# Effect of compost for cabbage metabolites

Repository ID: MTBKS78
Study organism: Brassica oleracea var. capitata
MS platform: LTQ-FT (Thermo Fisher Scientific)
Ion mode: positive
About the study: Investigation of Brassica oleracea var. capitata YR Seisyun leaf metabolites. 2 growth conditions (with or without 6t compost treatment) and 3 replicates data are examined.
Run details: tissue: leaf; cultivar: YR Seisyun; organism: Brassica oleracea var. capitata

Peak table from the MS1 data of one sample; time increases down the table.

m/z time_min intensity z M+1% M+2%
310.002 5.42 4.1e4 1 16 30
1123.650 5.42 2.8e4 - - -
154.001 5.42 2.3e4 - - -
304.636 5.42 2.1e4 - - -
309.986 5.42 1.2e4 - - -
610.241 5.42 9.1e3 - - -
611.278 5.42 8.5e3 - - -
1217.522 5.42 8.0e3 1 51 -
203.095 5.42 7.9e3 - - -
1360.760 5.50 4.6e4 2 109 -
405.196 5.50 3.5e4 - - -
380.032 5.50 3.2e4 - - -
1119.726 5.50 3.1e4 1 44 7
304.634 5.50 2.9e4 2 24 -
641.270 5.50 2.8e4 - - -
405.447 5.50 2.4e4 - - -
1114.555 5.50 2.3e4 2 192 -
1080.552 5.50 2.1e4 - - -
834.410 5.50 2.1e4 2 75 -
405.210 5.50 1.8e4 - - -
154.001 5.50 1.8e4 - - -
304.646 5.50 1.7e4 - - -
405.461 5.50 1.6e4 - - -
405.201 5.50 1.6e4 2 36 -
818.397 5.50 1.5e4 2 140 -
405.451 5.50 1.5e4 - - -
657.265 5.50 1.4e4 - - -
154.997 5.50 1.4e4 - - -
570.828 5.50 1.4e4 - - -
269.948 5.50 1.4e4 - - -
153.998 5.50 1.2e4 - - -
1080.891 5.50 1.2e4 - - -
818.871 5.50 1.1e4 - - -
405.204 5.50 1.1e4 - - -
1495.795 5.50 1.1e4 - - -
608.275 5.50 1.0e4 - - -
304.629 5.50 1.0e4 - - -
550.852 5.50 1.0e4 - - -
405.188 5.50 9.8e3 - - -
1081.223 5.50 9.0e3 - - -
1116.057 5.50 9.0e3 - - -
265.952 5.50 8.9e3 - - -
308.977 5.50 8.8e3 - - -
829.895 5.50 8.7e3 - - -
608.266 5.50 8.3e3 - - -
223.509 5.50 8.0e3 - - -
309.986 5.50 7.5e3 - - -
154.999 5.50 7.3e3 - - -
1123.718 5.67 1.5e4 - - -
1115.055 5.83 3.0e4 - - -
405.196 5.83 2.7e4 - - -
641.271 5.83 2.0e4 - - -
1101.618 5.83 1.4e4 1 73 -
818.397 5.83 1.4e4 - - -
311.988 5.83 1.3e4 - - -
829.390 5.83 9.5e3 - - -
405.452 5.83 9.5e3 - - -
153.998 5.83 9.3e3 - - -
203.096 5.83 8.9e3 - - -
611.263 5.83 8.8e3 - - -
378.030 5.83 8.6e3 - - -
308.977 5.83 7.6e3 - - -
265.956 5.83 7.4e3 - - -
307.994 5.86 4.7e4 1 10 84
265.954 5.86 4.5e4 - - -
540.612 5.86 3.3e4 3 75 -
834.409 5.86 1.4e4 2 140 -
405.199 5.86 1.1e4 2 58 -
307.989 5.86 9.8e3 - - -
609.229 5.86 7.4e3 - - -
267.951 5.89 4.6e4 - - -
405.460 5.89 1.1e4 - - -
154.000 5.89 1.1e4 - - -
657.266 5.89 1.1e4 - - -
1233.550 5.89 7.8e3 - - -
1141.660 6.06 7.6e3 - - -
235.179 6.09 3.4e4 - - -
561.843 6.09 8.2e3 - - -
818.918 6.11 4.3e4 - - -
609.239 6.11 4.2e4 - - -
312.998 6.11 3.0e4 - - -
307.990 6.11 1.6e4 - - -
269.948 6.11 1.1e4 - - -
405.219 6.11 8.2e3 - - -
154.999 6.11 8.0e3 - - -
203.096 6.11 7.7e3 - - -
308.007 6.14 2.6e4 - - -
432.170 6.20 3.4e4 - - -
623.196 6.20 3.2e4 - - -
281.078 6.20 3.2e4 - - -
382.082 6.20 3.0e4 - - -
281.075 6.20 2.7e4 - - -
289.092 6.20 2.6e4 - - -
885.249 6.20 2.2e4 - - -
204.087 6.22 3.8e4 - - -
476.160 6.22 2.0e4 - - -
380.031 6.25 4.3e4 1 29 -
377.041 6.25 2.5e4 - - -
1189.433 6.29 3.4e4 - - -
379.038 6.29 1.7e4 - - -
236.183 6.35 2.0e4 - - -
1103.702 6.35 1.4e4 - - -
723.162 6.37 4.1e4 - - -
462.181 6.37 3.3e4 - - -
476.161 6.37 3.2e4 - - -
448.165 6.37 3.0e4 - - -
343.122 6.37 2.5e4 - - -
365.105 6.37 2.3e4 - - -
494.138 6.37 2.3e4 - - -
441.100 6.37 1.8e4 - - -
783.216 6.40 4.3e4 - - -
364.269 6.40 2.4e4 - - -
1386.496 6.43 4.4e4 - - -
249.206 6.43 2.4e4 - - -
1027.354 6.45 4.5e4 - - -
702.235 6.45 3.7e4 - - -
377.041 6.45 3.4e4 - - -
1407.425 6.45 2.7e4 - - -
223.509 6.45 1.8e4 - - -
832.248 6.45 1.4e4 - - -
723.212 6.45 1.2e4 - - -
724.166 6.45 1.1e4 - - -
188.018 6.45 1.1e4 - - -
379.038 6.48 3.0e4 - - -
723.181 6.48 2.5e4 - - -
148.060 6.48 1.9e4 - - -
1044.314 6.48 1.8e4 - - -
223.511 6.48 1.6e4 - - -
190.537 6.48 1.2e4 - - -
376.047 6.48 7.4e3 - - -
264.066 6.52 4.3e4 - - -
707.221 6.52 3.7e4 - - -
383.077 6.52 3.4e4 - - -
702.252 6.52 2.1e4 - - -
489.177 6.52 1.7e4 - - -
381.086 6.52 1.6e4 - - -
383.083 6.52 1.4e4 - - -
162.076 6.55 4.8e4 - - -
441.100 6.55 2.4e4 - - -
360.156 6.55 1.5e4 - - -
264.073 6.58 2.8e4 - - -
302.027 6.58 2.4e4 - - -
147.077 6.63 1.0e4 - - -
656.206 6.66 2.5e4 - - -
864.318 6.66 1.6e4 - - -
1118.721 6.69 4.8e4 - - -
810.398 6.69 2.9e4 - - -
609.292 6.69 2.1e4 - - -
266.232 6.69 1.8e4 - - -
610.273 6.69 1.7e4 - - -
294.264 6.69 1.7e4 - - -
811.378 6.69 1.1e4 - - -
263.011 6.72 2.4e4 - - -
378.040 6.72 2.3e4 - - -
242.083 6.72 1.8e4 - - -
379.038 6.74 3.9e4 - - -
611.287 6.74 2.6e4 - - -
571.234 6.74 2.5e4 - - -
810.372 6.74 1.8e4 2 93 -
612.207 6.74 1.6e4 - - -
610.260 6.74 1.4e4 - - -
380.022 6.74 1.2e4 - - -
304.640 6.74 1.0e4 - - -
609.270 6.77 4.0e4 - - -
1119.724 6.77 3.0e4 - - -
540.611 6.77 2.4e4 - - -
810.900 6.77 2.1e4 - - -
304.634 6.77 9.9e3 - - -
1495.787 6.94 3.8e4 - - -
381.035 6.94 2.0e4 - - -
1218.770 6.97 2.8e4 - - -
366.285 7.00 4.6e4 - - -
360.149 7.02 4.2e4 - - -
1139.650 7.10 3.4e4 1 81 -
381.079 7.10 2.3e4 - - -
147.076 7.13 2.7e4 - - -
249.206 7.16 2.5e4 - - -
460.202 7.21 2.2e4 - - -
188.016 7.21 1.2e4 - - -
811.401 7.24 2.2e4 - - -
1123.676 7.24 1.3e4 - - -
380.022 7.24 1.3e4 - - -
325.113 7.29 1.9e4 - - -
188.020 7.29 1.2e4 - - -
379.038 7.32 4.2e4 1 21 -
540.945 7.32 2.2e4 - - -
410.037 7.35 1.9e4 - - -
610.211 7.35 1.3e4 - - -
266.232 7.41 3.3e4 - - -
381.079 7.41 1.6e4 - - -
625.274 7.41 1.5e4 - - -
309.997 7.41 1.1e4 - - -
610.295 7.41 8.2e3 - - -
810.899 7.44 3.2e4 - - -
378.039 7.44 2.5e4 - - -
610.273 7.44 2.1e4 - - -
382.029 7.47 1.9e4 - - -
380.022 7.47 1.5e4 - - -
235.176 7.52 3.0e4 - - -
188.019 7.52 1.4e4 - - -
198.185 7.52 7.5e3 - - -
811.376 7.55 1.4e4 - - -
294.263 7.55 1.1e4 - - -
492.174 7.55 9.6e3 - - -
189.015 7.55 9.2e3 - - -
391.284 7.55 9.2e3 - - -
308.000 7.58 1.2e4 - - -
377.032 7.58 1.0e4 - - -
189.018 7.58 9.1e3 - - -
1102.621 7.58 8.4e3 - - -
150.058 7.61 2.8e4 - - -
224.185 7.61 1.8e4 - - -
147.076 7.61 1.7e4 - - -
230.990 7.64 2.7e4 - - -
210.060 7.64 2.7e4 - - -
223.513 7.64 1.1e4 - - -
294.264 7.70 1.2e4 - - -
188.019 7.70 1.1e4 - - -
437.972 7.75 2.1e4 - - -
380.039 7.75 7.9e3 - - -
230.990 7.78 3.6e4 - - -
427.016 7.78 1.8e4 - - -
426.008 7.78 8.5e3 - - -
198.185 7.81 9.7e3 - - -
402.087 7.84 2.3e4 - - -
266.232 7.87 4.0e4 - - -
906.929 7.87 1.8e4 - - -
195.087 7.87 1.5e4 - - -
309.094 7.87 7.8e3 - - -
619.043 7.90 1.7e4 - - -
427.017 7.90 1.5e4 - - -
159.113 7.90 1.3e4 - - -
223.512 7.90 9.1e3 - - -
236.184 7.97 3.6e4 - - -
541.280 7.97 8.8e3 - - -
551.852 7.97 8.5e3 - - -
437.972 8.00 3.5e4 - - -
381.035 8.00 1.8e4 - - -
641.270 8.00 1.0e4 - - -
906.428 8.02 1.8e4 - - -
818.913 8.02 1.1e4 - - -
423.017 8.02 1.1e4 - - -
234.060 8.02 9.6e3 - - -
409.018 8.02 9.4e3 - - -
438.980 8.05 2.7e4 - - -
329.006 8.05 1.5e4 - - -
1140.653 8.05 7.8e3 - - -
249.206 8.08 2.1e4 - - -
402.087 8.11 2.2e4 - - -
379.967 8.11 9.3e3 - - -
294.263 8.11 9.2e3 - - -
610.295 8.13 1.0e4 - - -
236.184 8.16 2.7e4 - - -
540.946 8.16 2.1e4 - - -
310.113 8.16 1.3e4 - - -
391.283 8.16 9.0e3 - - -
224.185 8.21 9.3e3 - - -
198.185 8.21 9.2e3 - - -
366.284 8.21 7.9e3 - - -
210.058 8.24 1.3e4 - - -
189.017 8.24 7.7e3 - - -
402.087 8.26 2.1e4 - - -
329.006 8.30 7.4e3 - - -
381.035 8.39 1.9e4 - - -
391.284 8.39 1.1e4 - - -
224.185 8.39 1.1e4 - - -
379.967 8.39 9.0e3 - - -
117.590 8.39 8.0e3 - - -
207.159 8.39 7.4e3 - - -
294.264 8.43 1.1e4 - - -
380.037 8.43 9.9e3 - - -
818.913 8.43 9.6e3 - - -
198.185 8.49 1.1e4 - - -
188.020 8.52 1.0e4 - - -
195.087 8.52 9.0e3 - - -
310.113 8.52 8.9e3 - - -
266.232 8.55 3.8e4 - - -
159.113 8.58 2.6e4 - - -
249.206 8.58 2.3e4 - - -
441.066 8.61 2.9e4 - - -
236.184 8.61 2.8e4 - - -
811.904 8.61 1.2e4 - - -
324.207 8.61 1.1e4 - - -
437.973 8.61 1.0e4 - - -
308.000 8.66 1.1e4 - - -
377.068 8.66 8.2e3 - - -
424.039 8.69 1.1e4 - - -
210.061 8.75 2.6e4 - - -
612.207 8.75 1.7e4 - - -
224.185 8.75 1.1e4 - - -
405.201 8.75 8.7e3 - - -
540.946 8.78 2.5e4 - - -
235.183 8.78 1.9e4 - - -
424.040 8.78 1.1e4 - - -
1120.727 8.81 2.3e4 - - -
469.353 8.81 1.9e4 - - -
360.149 8.81 1.4e4 - - -
188.018 8.81 1.2e4 - - -
1124.679 8.81 9.6e3 - - -
195.087 8.81 7.8e3 - - -
309.094 8.84 1.0e4 - - -
308.000 8.84 8.0e3 - - -
266.232 8.89 3.5e4 - - -
811.376 8.89 1.4e4 - - -
188.019 8.89 1.2e4 - - -
189.018 8.89 7.3e3 - - -
441.066 8.92 2.3e4 - - -
308.084 8.92 1.1e4 - - -
610.210 8.95 1.4e4 - - -
381.035 9.01 1.4e4 - - -
360.149 9.01 1.3e4 - - -
224.185 9.01 1.1e4 - - -
195.087 9.01 1.1e4 - - -
159.113 9.01 9.5e3 - - -
223.511 9.01 7.9e3 - - -
171.076 9.04 1.4e4 - - -
405.447 9.04 8.9e3 - - -
906.927 9.04 7.8e3 - - -
189.018 9.12 7.4e3 - - -
210.059 9.15 1.8e4 - - -
259.092 9.15 1.4e4 - - -
382.029 9.15 1.3e4 - - -
198.185 9.19 1.1e4 - - -
171.076 9.22 2.0e4 - - -
224.185 9.22 1.0e4 - - -
381.035 9.25 1.5e4 - - -
210.061 9.25 1.5e4 - - -
818.913 9.25 1.2e4 - - -
811.918 9.28 2.4e4 - - -
1123.676 9.28 1.4e4 - - -
249.206 9.36 1.6e4 - - -
308.000 9.36 1.1e4 - - -
657.265 9.39 8.3e3 - - -
171.076 9.43 1.8e4 - - -
324.207 9.43 9.5e3 - - -
294.264 9.43 9.1e3 - - -
195.087 9.43 7.9e3 - - -
381.035 9.46 1.5e4 - - -
188.021 9.52 7.5e3 - - -
540.946 9.56 2.6e4 - - -
391.284 9.61 1.0e4 - - -
1146.752 9.74 1.5e4 - - -
469.353 9.77 2.9e4 1 49 -
195.087 9.77 1.1e4 - - -
294.264 9.80 1.2e4 - - -
541.280 9.89 9.2e3 - - -
1147.755 9.92 1.1e4 - - -
236.184 9.95 3.0e4 - - -
249.206 9.95 1.7e4 - - -
224.185 9.95 1.1e4 - - -
380.037 9.98 8.6e3 - - -
379.030 10.01 7.9e3 - - -
1495.793 10.04 2.6e4 - - -
154.043 10.04 1.7e4 - - -
223.513 10.04 1.6e4 - - -
1139.651 10.04 1.1e4 - - -
405.447 10.04 9.4e3 - - -
282.279 10.04 8.8e3 - - -
614.204 10.04 7.8e3 - - -
381.035 10.11 1.5e4 - - -
402.085 10.17 3.2e4 - - -
230.989 10.17 1.3e4 - - -
500.118 10.17 1.3e4 - - -
249.206 10.20 1.4e4 - - -
224.185 10.20 8.5e3 - - -
210.058 10.23 3.6e4 - - -
409.019 10.23 2.7e4 - - -
906.930 10.23 2.0e4 2 57 -
234.061 10.23 2.0e4 - - -
631.007 10.23 1.8e4 - - -
381.035 10.23 1.7e4 - - -
210.057 10.26 3.6e4 - - -
230.990 10.26 2.0e4 - - -
437.967 10.26 1.3e4 - - -
188.019 10.26 1.2e4 - - -
786.142 10.26 1.1e4 - - -
193.034 10.26 1.0e4 - - -
629.998 10.26 1.0e4 - - -
423.017 10.26 8.9e3 - - -
198.184 10.26 7.5e3 - - -
599.057 10.30 1.6e4 - - -
437.960 10.30 9.5e3 - - -
195.087 10.30 9.4e3 - - -
188.020 10.30 8.4e3 - - -
906.428 10.33 1.9e4 1 61 -
249.206 10.33 1.7e4 - - -
171.075 10.36 8.6e3 - - -
541.281 10.42 9.3e3 - - -
266.232 10.45 3.5e4 - - -
195.087 10.45 1.0e4 - - -
607.265 10.49 9.1e3 - - -
324.207 10.49 8.7e3 - - -
188.020 10.53 7.9e3 - - -
469.353 10.63 3.1e4 - - -
332.133 10.69 2.3e4 - - -
249.206 10.69 1.6e4 - - -
381.035 10.69 1.5e4 - - -
224.185 10.74 1.1e4 - - -
171.076 10.78 4.1e4 - - -
810.452 10.78 8.1e3 - - -
